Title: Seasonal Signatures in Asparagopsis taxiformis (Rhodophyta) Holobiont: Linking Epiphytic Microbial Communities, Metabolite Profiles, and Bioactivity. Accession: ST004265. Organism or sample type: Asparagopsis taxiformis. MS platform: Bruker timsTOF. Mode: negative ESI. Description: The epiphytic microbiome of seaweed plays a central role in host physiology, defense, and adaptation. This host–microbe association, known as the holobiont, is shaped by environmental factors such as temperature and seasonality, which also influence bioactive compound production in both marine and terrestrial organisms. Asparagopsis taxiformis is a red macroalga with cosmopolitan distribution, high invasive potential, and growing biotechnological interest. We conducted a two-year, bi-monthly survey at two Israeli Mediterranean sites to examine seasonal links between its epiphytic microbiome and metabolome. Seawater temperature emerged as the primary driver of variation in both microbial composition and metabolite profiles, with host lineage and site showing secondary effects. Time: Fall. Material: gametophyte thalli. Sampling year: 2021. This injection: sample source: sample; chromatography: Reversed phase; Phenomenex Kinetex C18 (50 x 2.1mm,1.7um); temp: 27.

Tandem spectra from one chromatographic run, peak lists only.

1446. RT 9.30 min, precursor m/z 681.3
Mass & norm. int. \\
126.9 & 55 \\
238.9 & 11 \\
281.3 & 14 \\
681.3 & 100 \\

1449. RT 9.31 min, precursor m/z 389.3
Mass & norm. int. \\
329.3 & 100 \\
330.3 & 100 \\

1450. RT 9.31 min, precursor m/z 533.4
Mass & norm. int. \\
126.9 & 20 \\
457.4 & 3 \\
473.4 & 100 \\
474.4 & 4 \\
474.4 & 38 \\
475.4 & 5 \\
533.3 & 7 \\

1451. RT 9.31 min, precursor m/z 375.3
Mass & norm. int. \\
281.2 & 100 \\

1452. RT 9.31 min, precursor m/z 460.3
Mass & norm. int. \\
301.2 & 100 \\
382.2 & 63 \\

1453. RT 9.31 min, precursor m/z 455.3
Mass & norm. int. \\
101.1 & 100 \\
126.9 & 81 \\
389.3 & 28 \\
407.3 & 27 \\
408.3 & 38 \\

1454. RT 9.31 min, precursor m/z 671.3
Mass & norm. int. \\
126.9 & 96 \\
199.0 & 23 \\
269.2 & 31 \\
521.2 & 23 \\
671.3 & 100 \\

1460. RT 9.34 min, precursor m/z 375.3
Mass & norm. int. \\
236.9 & 100 \\
269.6 & 88 \\

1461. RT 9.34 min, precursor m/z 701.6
Mass & norm. int. \\
126.9 & 18 \\
312.3 & 15 \\
313.3 & 4 \\
641.6 & 100 \\
642.6 & 56 \\
643.6 & 13 \\

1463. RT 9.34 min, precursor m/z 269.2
Mass & norm. int. \\
269.2 & 100 \\

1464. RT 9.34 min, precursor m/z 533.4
Mass & norm. int. \\
126.9 & 34 \\
255.2 & 5 \\
278.2 & 6 \\
473.4 & 100 \\
474.4 & 40 \\
475.4 & 7 \\
533.3 & 7 \\

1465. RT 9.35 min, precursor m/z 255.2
Mass & norm. int. \\
237.2 & 1 \\
255.2 & 100 \\

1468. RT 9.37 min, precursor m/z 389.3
Mass & norm. int. \\
329.3 & 100 \\

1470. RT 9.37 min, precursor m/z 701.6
Mass & norm. int. \\
126.9 & 19 \\
305.0 & 4 \\
312.3 & 4 \\
314.3 & 3 \\
584.5 & 4 \\
641.6 & 100 \\
641.6 & 4 \\
642.6 & 45 \\
643.1 & 3 \\
643.6 & 11 \\

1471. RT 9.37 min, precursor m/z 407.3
Mass & norm. int. \\
126.9 & 13 \\
369.3 & 15 \\
389.3 & 100 \\
390.3 & 42 \\
391.3 & 24 \\
407.3 & 46 \\

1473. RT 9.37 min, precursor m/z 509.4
Mass & norm. int. \\
126.9 & 29 \\
255.2 & 100 \\
363.2 & 40 \\
509.3 & 20 \\

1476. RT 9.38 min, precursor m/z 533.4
Mass & norm. int. \\
126.9 & 16 \\
161.1 & 3 \\
388.3 & 3 \\
473.4 & 100 \\
474.4 & 46 \\
475.4 & 8 \\
533.4 & 4 \\

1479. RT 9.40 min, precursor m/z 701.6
Mass & norm. int. \\
126.9 & 14 \\
312.3 & 5 \\
641.6 & 100 \\
642.6 & 58 \\
643.6 & 17 \\
655.4 & 4 \\
701.5 & 4 \\

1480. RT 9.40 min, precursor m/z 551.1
Mass & norm. int. \\
532.4 & 81 \\
533.3 & 91 \\
534.3 & 100 \\

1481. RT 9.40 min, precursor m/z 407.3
Mass & norm. int. \\
126.9 & 15 \\
389.3 & 100 \\
390.3 & 65 \\
407.3 & 53 \\

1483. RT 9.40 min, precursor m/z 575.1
Mass & norm. int. \\
269.3 & 100 \\
270.2 & 78 \\
575.4 & 51 \\

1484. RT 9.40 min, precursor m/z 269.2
Mass & norm. int. \\
246.9 & 1 \\
269.2 & 100 \\

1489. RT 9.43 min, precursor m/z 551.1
Mass & norm. int. \\
126.9 & 91 \\
531.4 & 42 \\
533.4 & 100 \\
536.4 & 40 \\

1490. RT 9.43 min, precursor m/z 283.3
Mass & norm. int. \\
282.2 & 16 \\
282.3 & 13 \\
283.3 & 100 \\

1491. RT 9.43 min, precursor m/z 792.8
Mass & norm. int. \\
126.9 & 100 \\

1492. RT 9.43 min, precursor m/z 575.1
Mass & norm. int. \\
126.9 & 31 \\
269.2 & 100 \\
434.4 & 31 \\

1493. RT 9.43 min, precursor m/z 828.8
Mass & norm. int. \\
126.9 & 100 \\

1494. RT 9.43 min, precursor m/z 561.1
Mass & norm. int. \\
126.9 & 49 \\
152.9 & 34 \\
255.2 & 100 \\
256.2 & 30 \\
269.3 & 39 \\
509.3 & 40 \\

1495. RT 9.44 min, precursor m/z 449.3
Mass & norm. int. \\
363.2 & 100 \\
364.2 & 21 \\
433.3 & 50 \\

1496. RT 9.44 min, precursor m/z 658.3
Mass & norm. int. \\
126.9 & 100 \\
656.4 & 30 \\

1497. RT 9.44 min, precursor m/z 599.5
Mass & norm. int. \\
126.9 & 9 \\
269.2 & 100 \\
270.3 & 19 \\
271.3 & 2 \\
533.4 & 2 \\

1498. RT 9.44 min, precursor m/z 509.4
Mass & norm. int. \\
126.9 & 97 \\
239.1 & 67 \\
255.2 & 100 \\

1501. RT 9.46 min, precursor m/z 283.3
Mass & norm. int. \\
282.3 & 54 \\
283.3 & 100 \\

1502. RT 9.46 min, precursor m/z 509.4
Mass & norm. int. \\
126.9 & 65 \\
239.1 & 65 \\
255.2 & 100 \\
322.2 & 59 \\
509.3 & 79 \\

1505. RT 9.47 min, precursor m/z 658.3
Mass & norm. int. \\
126.9 & 100 \\
140.9 & 35 \\
255.2 & 80 \\
278.2 & 37 \\

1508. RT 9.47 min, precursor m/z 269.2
Mass & norm. int. \\
243.7 & 2 \\
269.2 & 100 \\
269.3 & 1 \\

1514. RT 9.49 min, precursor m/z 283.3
Mass & norm. int. \\
282.3 & 17 \\
283.3 & 100 \\

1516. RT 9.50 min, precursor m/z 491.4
Mass & norm. int. \\
420.4 & 100 \\

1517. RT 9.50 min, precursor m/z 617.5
Mass & norm. int. \\
126.9 & 100 \\
363.2 & 66 \\
364.2 & 49 \\
371.1 & 34 \\
531.4 & 57 \\
531.4 & 83 \\
532.4 & 39 \\
601.4 & 84 \\
602.4 & 37 \\
617.5 & 51 \\

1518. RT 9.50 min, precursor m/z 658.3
Mass & norm. int. \\
126.9 & 100 \\
255.2 & 24 \\
656.4 & 20 \\

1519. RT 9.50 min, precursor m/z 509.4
Mass & norm. int. \\
126.9 & 71 \\
255.2 & 100 \\

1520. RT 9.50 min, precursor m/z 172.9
Mass & norm. int. \\
154.9 & 100 \\

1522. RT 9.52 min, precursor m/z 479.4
Mass & norm. int. \\
435.3 & 100 \\

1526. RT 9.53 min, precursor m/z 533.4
Mass & norm. int. \\
126.9 & 21 \\
192.1 & 6 \\
387.3 & 4 \\
419.3 & 2 \\
473.4 & 100 \\
474.4 & 25 \\
475.4 & 4 \\
533.3 & 7 \\

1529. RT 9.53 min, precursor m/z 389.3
Mass & norm. int. \\
329.3 & 100 \\

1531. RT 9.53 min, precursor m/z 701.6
Mass & norm. int. \\
126.9 & 6 \\
193.8 & 2 \\
217.0 & 2 \\
255.2 & 2 \\
312.3 & 12 \\
426.3 & 2 \\
476.3 & 4 \\
641.6 & 100 \\
642.6 & 52 \\
643.6 & 12 \\

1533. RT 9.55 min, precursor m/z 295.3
Mass & norm. int. \\
295.3 & 100 \\

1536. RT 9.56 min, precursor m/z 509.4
Mass & norm. int. \\
509.3 & 100 \\

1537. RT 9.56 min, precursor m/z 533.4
Mass & norm. int. \\
126.9 & 14 \\
192.1 & 3 \\
269.2 & 2 \\
457.4 & 2 \\
473.4 & 100 \\
474.4 & 42 \\
475.4 & 8 \\
531.4 & 2 \\
533.4 & 5 \\

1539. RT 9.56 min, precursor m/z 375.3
Mass & norm. int. \\
124.4 & 100 \\
375.1 & 43 \\

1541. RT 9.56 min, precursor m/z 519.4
Mass & norm. int. \\
473.4 & 100 \\
474.4 & 60 \\
475.4 & 13 \\

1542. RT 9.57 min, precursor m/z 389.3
Mass & norm. int. \\
329.3 & 100 \\

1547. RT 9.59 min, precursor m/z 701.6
Mass & norm. int. \\
126.9 & 9 \\
312.3 & 28 \\
313.3 & 5 \\
456.3 & 4 \\
476.3 & 4 \\
477.3 & 3 \\
516.3 & 4 \\
641.6 & 100 \\
642.6 & 72 \\
643.6 & 14 \\

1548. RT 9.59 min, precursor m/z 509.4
Mass & norm. int. \\
161.1 & 100 \\
262.9 & 79 \\
509.3 & 100 \\

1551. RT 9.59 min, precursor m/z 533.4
Mass & norm. int. \\
126.9 & 9 \\
192.1 & 4 \\
219.1 & 2 \\
387.3 & 3 \\
457.4 & 3 \\
473.4 & 100 \\
474.4 & 40 \\
475.4 & 7 \\
533.4 & 3 \\

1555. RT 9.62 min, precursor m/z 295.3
Mass & norm. int. \\
238.9 & 5 \\
295.3 & 100 \\

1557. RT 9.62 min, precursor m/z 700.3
Mass & norm. int. \\
126.9 & 5 \\
312.3 & 31 \\
313.3 & 6 \\
456.3 & 4 \\
476.3 & 10 \\
496.3 & 5 \\
496.3 & 5 \\
516.3 & 5 \\
641.6 & 100 \\
642.6 & 29 \\

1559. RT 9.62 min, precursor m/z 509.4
Mass & norm. int. \\
509.3 & 100 \\

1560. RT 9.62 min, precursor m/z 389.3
Mass & norm. int. \\
224.4 & 70 \\
329.3 & 100 \\
330.3 & 81 \\

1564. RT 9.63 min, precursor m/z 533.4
Mass & norm. int. \\
126.9 & 12 \\
268.3 & 2 \\
473.3 & 3 \\
473.4 & 100 \\
474.4 & 33 \\
475.4 & 7 \\
533.4 & 4 \\

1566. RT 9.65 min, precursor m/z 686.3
Mass & norm. int. \\
126.9 & 18 \\
226.1 & 7 \\
305.0 & 6 \\
312.3 & 43 \\
329.3 & 8 \\
496.3 & 16 \\
641.6 & 100 \\
642.6 & 33 \\
652.6 & 8 \\

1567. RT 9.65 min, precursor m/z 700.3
Mass & norm. int. \\
126.9 & 7 \\
312.3 & 56 \\
313.3 & 8 \\
456.3 & 5 \\
476.3 & 9 \\
496.3 & 4 \\
516.3 & 5 \\
540.3 & 3 \\
641.6 & 100 \\
642.6 & 23 \\

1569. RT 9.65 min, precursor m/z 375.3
Mass & norm. int. \\
126.9 & 100 \\

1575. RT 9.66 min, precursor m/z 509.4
Mass & norm. int. \\
508.1 & 100 \\

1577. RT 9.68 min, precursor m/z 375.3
Mass & norm. int. \\
297.9 & 100 \\

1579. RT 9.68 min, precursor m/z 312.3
Mass & norm. int. \\
126.9 & 100 \\

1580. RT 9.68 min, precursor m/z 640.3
Mass & norm. int. \\
126.9 & 100 \\
161.1 & 36 \\
161.1 & 59 \\

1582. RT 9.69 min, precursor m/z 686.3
Mass & norm. int. \\
126.9 & 13 \\
312.3 & 26 \\
476.3 & 6 \\
516.3 & 7 \\
641.6 & 100 \\
642.6 & 38 \\

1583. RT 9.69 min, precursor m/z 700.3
Mass & norm. int. \\
126.9 & 7 \\
312.3 & 66 \\
313.3 & 6 \\
314.3 & 5 \\
476.3 & 10 \\
496.3 & 15 \\
497.3 & 6 \\
516.3 & 7 \\
641.6 & 100 \\
642.6 & 29 \\

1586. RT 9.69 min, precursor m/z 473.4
Mass & norm. int. \\
457.4 & 23 \\
473.4 & 100 \\

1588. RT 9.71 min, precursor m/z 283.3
Mass & norm. int. \\
221.1 & 12 \\
283.3 & 100 \\

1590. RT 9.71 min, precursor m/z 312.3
Mass & norm. int. \\
126.9 & 100 \\

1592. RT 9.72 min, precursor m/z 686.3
Mass & norm. int. \\
126.9 & 16 \\
312.3 & 57 \\
313.3 & 15 \\
476.3 & 20 \\
493.6 & 8 \\
516.3 & 8 \\
641.6 & 100 \\
642.6 & 46 \\

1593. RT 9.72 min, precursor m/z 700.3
Mass & norm. int. \\
126.9 & 6 \\
312.3 & 65 \\
313.3 & 14 \\
456.3 & 5 \\
476.3 & 10 \\
477.3 & 5 \\
496.3 & 8 \\
516.3 & 6 \\
641.6 & 100 \\
642.6 & 32 \\

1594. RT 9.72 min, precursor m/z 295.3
Mass & norm. int. \\
295.3 & 100 \\
295.3 & 3 \\

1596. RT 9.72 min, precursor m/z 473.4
Mass & norm. int. \\
220.1 & 17 \\
473.4 & 100 \\

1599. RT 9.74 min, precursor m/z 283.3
Mass & norm. int. \\
283.3 & 100 \\

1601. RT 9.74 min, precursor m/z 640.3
Mass & norm. int. \\
126.9 & 71 \\
161.1 & 100 \\
311.3 & 83 \\

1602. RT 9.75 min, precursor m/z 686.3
Mass & norm. int. \\
126.9 & 22 \\
149.0 & 7 \\
312.3 & 25 \\
313.3 & 11 \\
456.3 & 8 \\
516.3 & 9 \\
517.3 & 6 \\
641.6 & 100 \\
642.5 & 7 \\
642.6 & 45 \\

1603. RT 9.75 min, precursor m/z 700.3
Mass & norm. int. \\
126.9 & 5 \\
312.3 & 58 \\
313.3 & 13 \\
456.3 & 6 \\
476.3 & 12 \\
496.3 & 7 \\
516.3 & 11 \\
540.3 & 4 \\
641.6 & 100 \\
642.6 & 29 \\

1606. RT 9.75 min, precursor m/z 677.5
Mass & norm. int. \\
126.9 & 100 \\

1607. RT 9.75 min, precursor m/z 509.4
Mass & norm. int. \\
126.9 & 78 \\
269.2 & 79 \\
363.2 & 57 \\
509.3 & 100 \\

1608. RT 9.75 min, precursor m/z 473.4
Mass & norm. int. \\
220.1 & 12 \\
458.4 & 11 \\
473.4 & 100 \\

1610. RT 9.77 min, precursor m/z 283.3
Mass & norm. int. \\
282.3 & 3 \\
283.3 & 100 \\

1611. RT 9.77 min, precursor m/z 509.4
Mass & norm. int. \\
126.9 & 100 \\
509.3 & 70 \\

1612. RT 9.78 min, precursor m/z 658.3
Mass & norm. int. \\
126.9 & 100 \\
312.3 & 44 \\

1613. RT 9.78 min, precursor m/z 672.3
Mass & norm. int. \\
126.9 & 100 \\
284.3 & 73 \\
285.3 & 25 \\
448.2 & 11 \\
449.2 & 9 \\
468.2 & 14 \\
512.3 & 10 \\

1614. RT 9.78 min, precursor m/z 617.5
Mass & norm. int. \\
126.9 & 40 \\
221.2 & 15 \\
363.2 & 100 \\
364.2 & 30 \\
459.3 & 15 \\
531.4 & 53 \\
532.4 & 21 \\
601.4 & 69 \\
602.4 & 36 \\
617.5 & 17 \\

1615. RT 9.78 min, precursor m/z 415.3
Mass & norm. int. \\
255.2 & 47 \\
415.3 & 100 \\

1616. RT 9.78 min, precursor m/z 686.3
Mass & norm. int. \\
126.9 & 14 \\
312.3 & 32 \\
313.3 & 12 \\
456.3 & 6 \\
497.3 & 5 \\
516.3 & 5 \\
641.6 & 100 \\
642.6 & 42 \\

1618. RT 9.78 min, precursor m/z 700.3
Mass & norm. int. \\
126.9 & 5 \\
312.3 & 59 \\
313.3 & 11 \\
456.3 & 8 \\
476.3 & 7 \\
496.3 & 7 \\
516.3 & 9 \\
641.6 & 100 \\
642.6 & 35 \\
643.6 & 4 \\

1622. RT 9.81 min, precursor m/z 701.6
Mass & norm. int. \\
126.9 & 4 \\
312.3 & 39 \\
313.3 & 12 \\
456.3 & 3 \\
476.3 & 11 \\
496.3 & 6 \\
516.3 & 7 \\
641.6 & 100 \\
642.6 & 48 \\
643.6 & 12 \\

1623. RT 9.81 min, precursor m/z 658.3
Mass & norm. int. \\
126.9 & 100 \\
312.3 & 54 \\
611.3 & 59 \\

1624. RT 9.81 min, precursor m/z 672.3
Mass & norm. int. \\
126.9 & 82 \\
217.0 & 24 \\
284.3 & 100 \\
321.0 & 24 \\
448.2 & 67 \\
468.3 & 37 \\

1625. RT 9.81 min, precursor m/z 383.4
Mass & norm. int. \\
126.9 & 21 \\
383.4 & 100 \\

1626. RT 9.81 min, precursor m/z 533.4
Mass & norm. int. \\
126.9 & 3 \\
473.4 & 100 \\
474.4 & 34 \\
475.4 & 5 \\
533.4 & 3 \\

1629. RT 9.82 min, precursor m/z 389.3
Mass & norm. int. \\
295.3 & 54 \\
329.3 & 100 \\
330.3 & 99 \\

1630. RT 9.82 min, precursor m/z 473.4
Mass & norm. int. \\
457.4 & 23 \\
473.3 & 70 \\
473.4 & 100 \\

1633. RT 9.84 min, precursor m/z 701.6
Mass & norm. int. \\
312.3 & 33 \\
313.3 & 9 \\
456.3 & 4 \\
476.3 & 4 \\
477.3 & 3 \\
496.3 & 6 \\
516.3 & 4 \\
641.6 & 100 \\
642.6 & 60 \\
643.6 & 11 \\

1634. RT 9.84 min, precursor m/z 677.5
Mass & norm. int. \\
126.9 & 100 \\
677.4 & 13 \\
677.5 & 11 \\
